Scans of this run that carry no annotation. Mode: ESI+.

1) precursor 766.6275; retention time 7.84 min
135.1130  12
147.1185  17
149.1323  11
161.1399  11
243.2070  14
273.2534  15
285.2609  14
287.2704  12
299.1997  11
317.2111  38
331.1901  21
335.2194  16
367.3342  26
369.3516  176
370.3515  22
371.3546  19
383.3664  57
395.3525  26
397.3819  318
493.3445  20
493.3604  11
551.4979  12
576.5081  14
577.5145  46
577.5391  13
603.5195  17
607.5620  19
695.5541  16
706.5934  11
713.5847  55
717.5478  19
731.5517  14
731.5867  44
731.6124  47
748.6472  12
766.6176  999

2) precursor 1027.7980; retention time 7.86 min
339.2781  117
369.3517  402
391.2804  188
437.2343  88
534.4056  98
576.4975  253
601.5156  505
602.5259  427
604.5306  130
620.5246  105
636.5494  133
637.5515  133
637.5663  107
649.5156  108
650.5104  179
666.5110  163
692.4556  111
710.4863  253
743.5604  86
790.6183  89
851.6603  92
902.7226  370
923.7318  96
974.6996  406
974.7308  999
974.7740  165
991.7264  111
992.6557  100
992.7123  532
992.7402  188
992.8024  111
1009.7146  101
1009.7841  168
1009.8290  134
1010.7377  274
1010.8316  201

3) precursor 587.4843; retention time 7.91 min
161.1324  22
219.1387  21
240.2356  28
313.2746  404
314.2779  447
342.3052  29
369.3507  340
370.3579  24
550.7341  20
552.5067  999
570.5020  24
587.4806  193

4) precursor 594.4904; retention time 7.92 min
175.1500  20
191.1075  48
203.1774  27
209.1183  43
257.2274  36
264.2711  38
369.3510  999
490.3940  43
559.5178  37
576.5718  39
577.4637  120
594.4890  227

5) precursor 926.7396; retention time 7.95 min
277.2166  23
549.4872  22
573.4839  23
575.5021  60
577.5200  19
589.4836  83
597.4809  31
601.5307  13
611.4623  47
613.4803  56
615.4938  34
627.4603  19
629.4788  22
635.4645  37
637.4921  11
653.4744  14
767.5786  38
873.6920  132
891.7004  548
909.7173  162
926.7352  999

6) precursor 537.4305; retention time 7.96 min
81.0724  47
107.0931  21
147.1185  32
149.1282  49
169.0984  35
175.1642  35
189.1643  37
281.0514  82
282.0516  67
369.3553  999
463.4776  57
504.0880  60
520.1287  45

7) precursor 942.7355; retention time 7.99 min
289.1804  6
307.1890  9
315.1904  9
369.3496  8
475.3417  7
491.3751  6
549.4905  30
573.4832  14
575.5012  117
576.4990  9
577.5279  40
589.4852  8
597.4929  11
599.5003  8
601.5168  50
607.4350  6
613.4801  7
615.5062  11
625.4496  18
627.4577  42
633.4659  12
643.4616  34
645.4732  44
651.4568  47
653.4847  7
669.4673  29
793.5953  12
871.6655  9
889.6948  46
889.7285  18
889.7527  19
889.7870  7
907.6972  168
924.7321  34
925.7048  114
942.7316  999

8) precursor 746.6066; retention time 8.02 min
147.1159  21
161.1330  26
184.0724  22
325.2143  95
343.2238  31
369.3508  999
377.2195  26
693.5595  236
711.5713  97
729.5818  20
746.5994  795

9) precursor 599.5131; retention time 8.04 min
59.0631  199
231.0909  20
231.1018  93
564.5017  42
599.5104  999

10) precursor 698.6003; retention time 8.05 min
161.1322  31
175.1477  21
243.2107  24
277.2162  35
295.2273  54
330.2054  24
367.3345  65
369.3521  999
370.3571  80
371.3592  79
385.3412  25
425.3245  73
551.5027  66
645.5601  27
663.5717  228
680.5919  34
681.5681  52
696.3670  28
698.5989  810

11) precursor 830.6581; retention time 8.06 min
184.0735  107
185.0756  14
186.0751  20
205.0868  7
264.2712  6
282.2823  8
300.2920  12
318.3003  6
369.3509  16
409.2357  14
467.3601  6
493.4162  6
531.3810  25
533.3783  23
539.4265  5
557.3819  19
559.4396  6
577.5159  26
603.5184  27
603.5335  6
632.6425  11
650.6418  84
668.6564  220
668.7175  5
795.5997  8
795.6448  34
795.6779  6
812.5555  11
812.6716  14
813.6320  18
830.6691  999

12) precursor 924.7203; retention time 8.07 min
184.0734  8
289.1790  9
299.2037  7
313.2702  14
369.3498  40
547.4850  7
565.4813  11
573.4820  16
575.5052  56
577.5408  11
589.4772  28
599.4994  19
601.5255  31
609.4492  35
613.4741  11
625.4449  22
627.4546  26
633.4291  12
633.4592  29
635.4747  19
651.4664  23
661.4945  11
823.6503  12
824.6432  7
863.6575  7
864.6515  19
866.6677  27
871.6504  8
871.6840  12
871.7253  17
871.7603  18
889.6909  149
889.7750  9
906.7328  33
907.6978  115
924.7150  999

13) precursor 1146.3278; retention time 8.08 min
207.0381  6
221.0818  12
225.0462  8
281.0521  29
295.1074  8
297.0804  12
299.0613  11
341.0166  21
355.0708  130
359.0389  8
370.3562  8
371.1017  111
415.0364  12
429.0863  95
445.1227  95
503.1014  32
519.1380  20
577.1188  12
593.1631  6
761.3830  8
815.2552  9
1086.6167  17
1111.2867  118
1142.6685  15
1146.3251  999

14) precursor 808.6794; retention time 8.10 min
88.1133  104
184.0720  12
369.3540  22
493.3844  6
535.3961  12
577.5129  9
625.5141  6
748.6053  9
749.5155  10
749.6295  6
773.6152  7
773.6453  9
790.6051  6
791.6437  5
808.6791  999

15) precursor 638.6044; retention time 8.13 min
337.2743  57
339.2900  268
341.3057  91
603.5353  999
621.5444  38

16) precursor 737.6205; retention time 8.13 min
135.1179  21
147.1167  26
161.1327  32
243.2122  28
315.1937  24
316.2028  28
333.2055  66
334.2097  49
351.2174  125
352.2214  83
369.3524  741
370.3565  999
383.3667  148
384.3708  199
437.3260  21
438.3327  33
464.3422  32
577.5186  26
578.5231  97
603.5394  23
604.5399  63
684.5848  32
702.5597  134
720.5654  455

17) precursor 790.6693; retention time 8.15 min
88.1138  462
184.0740  475
369.3524  94
491.3744  910
493.3890  999
517.3879  253
519.4044  100
575.5018  139
601.5189  709
603.5370  82
755.6089  46
755.6375  51
773.6268  298

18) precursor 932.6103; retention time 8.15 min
219.1746  36
255.1380  22
369.3500  25
575.5013  23
595.4721  96
614.4784  23
617.5114  27
851.7166  20
872.6347  26
876.5383  36
879.7413  999
897.7104  51
897.7476  213
915.7122  69

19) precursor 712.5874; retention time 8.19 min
135.1150  21
161.1358  25
175.1438  28
233.2219  25
287.2743  27
291.1881  22
309.2081  50
327.2212  39
367.3369  39
369.3516  999
370.3636  32
371.3580  26
383.3696  24
439.3463  127
551.5093  82
565.5092  23
579.5252  24
659.5377  53
677.5467  119
695.5496  37
695.5746  38
712.5964  760

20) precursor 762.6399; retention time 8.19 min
59.0632  74
151.0761  25
184.0735  462
313.2730  37
339.2947  49
359.2180  39
367.3321  28
369.3539  367
377.2339  30
463.3408  496
465.3565  29
489.3559  999
577.5148  325
603.5350  241
629.5533  35
685.5759  31
702.5591  31
727.5852  49
745.5954  614
760.2014  29

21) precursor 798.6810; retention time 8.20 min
264.2681  175
369.3510  25
391.2840  84
439.3389  33
465.3579  51
577.5162  35
600.6042  83
602.6266  31
605.5370  29
618.6159  366
636.6309  59
763.5528  22
763.6407  30
780.5653  23
780.6670  999
798.6766  618

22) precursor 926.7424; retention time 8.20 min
275.2079  10
277.2119  9
281.1877  9
468.3776  10
489.3595  9
493.3459  8
549.4896  44
573.4865  14
575.5037  55
577.5197  12
578.5253  12
579.5282  15
589.4771  21
593.4689  10
595.4816  12
597.4862  41
599.5015  37
601.5283  9
611.4642  43
613.5012  19
615.4897  11
627.4518  14
629.4742  18
630.4813  14
631.4746  10
635.4718  31
767.5709  9
769.6010  17
791.6072  9
873.6946  134
873.7411  28
891.7054  200
908.7056  26
909.7122  120
923.7571  17
926.7355  999

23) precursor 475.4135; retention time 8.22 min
85.1021  25
107.0478  189
147.0827  22
149.0615  425
163.1091  147
167.0717  257
205.1196  112
378.3360  139
419.3509  999
475.4070  323

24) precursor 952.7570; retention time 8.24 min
307.2087  23
449.3193  10
473.3158  16
477.3635  8
513.3570  17
531.4172  9
575.5036  402
577.5206  11
589.4711  8
599.5075  12
601.5137  17
613.4865  19
615.4984  8
621.4881  12
623.5056  18
637.4756  44
643.4651  17
653.4629  15
661.4790  79
767.6034  11
769.6065  13
793.6021  50
803.6058  14
807.6548  11
817.6149  8
819.6472  28
899.7131  331
917.7209  290
935.7296  64
952.7517  999

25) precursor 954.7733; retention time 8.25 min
308.2164  14
309.2218  23
327.2318  13
491.3699  26
515.3770  30
575.5032  162
576.5117  69
577.5165  75
589.4915  18
599.5040  14
601.5219  24
603.5238  18
603.5488  16
605.4380  15
621.4852  16
625.5059  15
637.4830  20
639.4901  26
645.4882  29
663.5003  57
663.5329  16
759.6068  12
769.5837  16
771.6156  24
809.6497  30
809.6808  15
811.6505  22
819.6314  15
821.6617  23
861.6733  18
861.7117  23
901.7245  339
919.7399  320
936.7391  27
937.7409  15
954.7693  999

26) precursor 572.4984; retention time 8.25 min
147.1191  35
189.1608  31
243.2115  21
273.2604  23
369.3539  999
369.4282  39
383.3694  217
555.4774  22
572.5063  152

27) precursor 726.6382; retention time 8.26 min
95.0866  39
340.1912  62
357.2058  332
358.1905  45
358.2143  302
367.3405  58
369.3490  457
370.3610  444
371.3563  164
383.3668  39
383.3888  53
385.3528  40
395.3716  40
397.3849  210
425.3257  42
453.3566  999
481.3840  103
481.4118  59
551.5092  402
565.5260  80
579.5242  181
605.5364  185
677.5565  359
691.5769  194
709.5970  63

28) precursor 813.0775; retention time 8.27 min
184.0741  460
264.2701  267
282.2766  21
369.3537  89
452.3440  24
453.3581  36
479.3704  59
529.3860  39
575.5195  20
602.6355  28
605.5354  69
614.6243  153
616.6614  35
617.4818  28
632.6372  452
632.6863  28
650.6411  65
650.6637  22
671.6115  29
753.5362  23
794.6874  999
795.6891  52
795.7132  24
805.8803  64
813.0760  24

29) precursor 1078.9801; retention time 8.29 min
149.0596  31
167.0756  43
369.3537  58
419.3537  210
475.4161  569
531.4750  151
548.5049  999
577.5274  66
601.5152  20
688.5262  36
688.6028  67
688.6210  38
736.5947  52
739.5172  30
837.6732  56
838.6804  24
912.6959  25
1018.6634  44
1020.7748  26
1043.7622  74
1061.6368  63
1061.7357  89
1061.8368  45
1078.9723  30
1078.9852  90

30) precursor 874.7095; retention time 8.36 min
184.0751  24
185.0759  8
293.2125  58
369.3515  17
523.4651  7
547.4695  181
549.4922  9
575.4202  21
575.4554  6
575.5026  22
577.4440  229
577.5280  18
601.4451  48
601.5298  7
603.4636  61
603.5336  13
605.4802  10
611.4739  12
629.4750  242
631.4906  14
689.6584  7
787.5958  28
816.7017  135
821.6599  5
839.6724  83
856.6776  9
857.6816  88
874.7040  999

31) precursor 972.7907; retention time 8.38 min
88.1147  6
313.2719  7
339.2805  6
369.3547  16
463.3372  6
479.3707  6
557.4213  5
575.5031  27
576.5076  7
577.5172  116
578.5253  30
579.5282  40
601.5210  12
603.5348  71
605.5513  8
635.4704  6
637.4755  18
655.4916  31
657.5133  7
663.4992  15
673.5040  9
675.5417  7
681.5086  35
699.5115  15
699.5498  5
757.5862  5
825.6570  7
885.7380  11
891.7342  6
893.7172  8
901.7194  27
919.7396  126
937.7444  150
954.7733  10
955.7539  39
972.7817  999

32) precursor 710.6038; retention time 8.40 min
147.1175  26
161.1326  23
175.1496  29
203.1805  20
243.2102  22
295.2270  27
341.2228  31
342.2354  39
369.3522  999
370.3576  37
381.3517  252
411.3165  24
675.5682  73
692.6514  60
693.5864  26

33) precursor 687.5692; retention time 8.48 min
135.1161  25
147.1178  23
161.1332  26
219.2091  22
243.2104  21
287.2759  21
301.2158  47
317.2107  26
318.2166  25
319.2254  147
367.3380  29
369.3520  999
370.3516  75
371.3547  45
669.5595  71
687.5671  998

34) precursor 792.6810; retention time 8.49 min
88.1130  84
493.3876  468
495.3990  10
519.4023  118
577.5176  36
603.5334  160
775.6427  33
792.6751  999

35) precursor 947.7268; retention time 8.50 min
317.2040  52
490.3654  76
575.5026  54
576.5063  141
577.5230  412
578.5221  716
579.5389  73
602.5129  79
604.5460  167
605.5410  62
614.4775  128
615.4959  62
616.4995  101
630.4719  75
630.4860  148
638.4910  56
646.4836  67
647.4901  104
648.4935  70
650.5090  74
656.4948  104
665.4943  61
674.4846  55
772.6166  92
772.6355  66
812.6509  97
870.7468  106
876.7180  70
894.7313  418
896.7291  87
912.7346  999
930.7355  103
930.7585  166
931.7947  80
944.7077  57
944.7608  79

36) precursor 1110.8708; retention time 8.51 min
317.2099  255
369.3520  448
429.3758  36
430.3824  54
577.5328  33
667.5629  36
685.4969  27
685.5574  999
703.5701  282
719.5272  83
720.5502  60
720.5881  543
758.1527  123
887.4547  31
947.7184  85
1075.7482  68
1075.8091  68
1110.8815  310

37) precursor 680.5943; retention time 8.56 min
135.1169  25
147.1170  24
161.1305  21
175.1491  24
189.1643  20
243.2145  32
259.2409  29
277.2188  35
287.2746  42
295.2259  208
369.3504  909
381.3066  19
383.3170  20
383.3421  21
407.3099  29
439.1997  20
495.2701  148
551.3287  172
575.4979  19
575.5201  29
607.3850  142
645.5682  32
662.5694  59
662.6153  25
662.6548  29
663.4543  741
663.5679  462
680.5938  999

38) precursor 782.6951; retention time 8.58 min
88.1133  156
102.1284  999
184.0726  696
319.2242  51
351.1810  45
353.1942  64
367.3365  83
369.3521  602
370.3490  43
371.3570  45
397.3876  83
481.3938  133
482.3808  113
483.3919  85
483.4087  32
508.4119  51
509.3741  61
551.4703  38
551.5107  45
577.5297  58
578.5311  77
579.5125  31
599.4929  55
607.5612  32
669.5232  33
687.5732  59
747.5803  40
747.6502  145
765.6454  49
776.6002  36
780.0474  54
780.1755  36

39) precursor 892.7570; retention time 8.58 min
277.2152  24
299.2631  8
339.2823  11
369.3521  27
435.3528  6
491.3701  24
491.3910  6
493.3806  8
533.4036  8
549.4914  7
561.4821  17
563.5026  131
565.5145  7
575.4696  107
577.5138  19
587.4866  6
589.4791  31
595.4619  6
601.4852  39
603.4847  6
615.4958  102
633.4757  7
704.5719  6
733.5962  108
743.6173  12
774.6639  15
833.5355  6
833.6089  8
839.7065  22
857.7198  219
857.7951  10
874.7432  11
875.6718  17
875.7128  38
875.7646  8
892.7479  999

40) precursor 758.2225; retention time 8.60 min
147.0659  10
149.0447  9
184.0736  31
207.0330  8
221.0841  31
225.0432  7
266.9972  6
281.0513  133
295.1033  8
299.0625  28
326.9673  11
341.0182  65
355.0700  50
359.0286  9
369.3529  10
415.0353  52
429.0880  94
503.1066  144
741.1905  6
758.2219  999

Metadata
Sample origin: Rattus norvegicus
Study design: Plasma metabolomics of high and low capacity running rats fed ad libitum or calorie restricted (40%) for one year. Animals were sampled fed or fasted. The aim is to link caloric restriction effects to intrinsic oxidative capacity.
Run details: time: 52 weeks of diet; genotype: high capacity runner; method: reversed phase LC-QTOF; feeding state: Fed; material: plasma; treatment: ad libitum feeding
Title: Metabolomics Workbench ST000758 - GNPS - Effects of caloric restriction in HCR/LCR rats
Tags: Metabolomics Workbench, ST000758, MS analysis
